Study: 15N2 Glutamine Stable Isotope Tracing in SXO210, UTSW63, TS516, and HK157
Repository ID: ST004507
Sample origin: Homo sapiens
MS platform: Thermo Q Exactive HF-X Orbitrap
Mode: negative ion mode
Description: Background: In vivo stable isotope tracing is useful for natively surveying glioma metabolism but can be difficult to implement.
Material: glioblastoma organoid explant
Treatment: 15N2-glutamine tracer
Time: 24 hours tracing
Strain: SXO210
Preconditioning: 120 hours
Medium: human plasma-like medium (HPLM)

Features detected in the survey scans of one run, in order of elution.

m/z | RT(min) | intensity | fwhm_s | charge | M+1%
156.005 | 13.14 | 1.4e5 | 24 | - | -
121.039 | 13.14 | 1.1e5 | 6 | - | -
116.934 | 13.14 | 1.1e5 | 44 | - | -
166.026 | 13.14 | 6.5e4 | 16 | - | -
174.962 | 13.14 | 5.6e4 | 46 | - | -
234.921 | 13.14 | 4.6e4 | 32 | - | -
121.004 | 13.16 | 3.7e5 | 7 | 1 | 8
115.076 | 13.16 | 2.4e5 | 118 | - | -
154.966 | 13.16 | 7.5e4 | 14 | - | -
121.021 | 13.16 | 7.1e4 | 17 | - | -
139.975 | 13.16 | 4.6e4 | 38 | - | -
286.916 | 13.16 | 4.4e4 | 25 | - | -
89.026 | 13.16 | 4.1e4 | 24 | - | -
143.071 | 13.18 | 1.6e5 | 118 | - | -
328.984 | 13.18 | 6.6e4 | 47 | - | -
137.035 | 13.18 | 6.6e4 | 13 | - | -
139.938 | 13.18 | 5.3e4 | 37 | - | -
88.988 | 13.18 | 4.9e4 | 19 | - | -
154.014 | 13.18 | 4.8e4 | 24 | - | -
116.905 | 13.18 | 4.5e4 | 21 | - | -
94.038 | 13.18 | 4.4e4 | 8 | - | -
290.894 | 13.18 | 4.1e4 | 6 | - | -
77.860 | 13.18 | 4.0e4 | 15 | - | -
236.918 | 13.20 | 6.7e4 | 87 | - | -
251.947 | 13.20 | 5.7e4 | 16 | - | -
165.578 | 13.20 | 4.7e4 | 37 | - | -
113.061 | 13.20 | 4.2e4 | 14 | - | -
252.884 | 13.20 | 4.1e4 | 10 | - | -
225.062 | 13.20 | 4.0e4 | 10 | - | -
157.123 | 13.22 | 3.1e5 | 117 | - | -
143.107 | 13.22 | 9.6e4 | 59 | - | -
112.004 | 13.22 | 7.5e4 | 58 | - | -
278.928 | 13.22 | 7.2e4 | 47 | - | -
196.065 | 13.22 | 7.2e4 | 75 | - | -
123.009 | 13.22 | 6.8e4 | 44 | - | -
94.990 | 13.22 | 6.3e4 | 89 | - | -
286.973 | 13.22 | 6.3e4 | 27 | - | -
334.968 | 13.22 | 5.0e4 | 10 | - | -
185.154 | 13.22 | 4.4e4 | 12 | - | -
93.036 | 13.22 | 4.3e4 | 13 | - | -
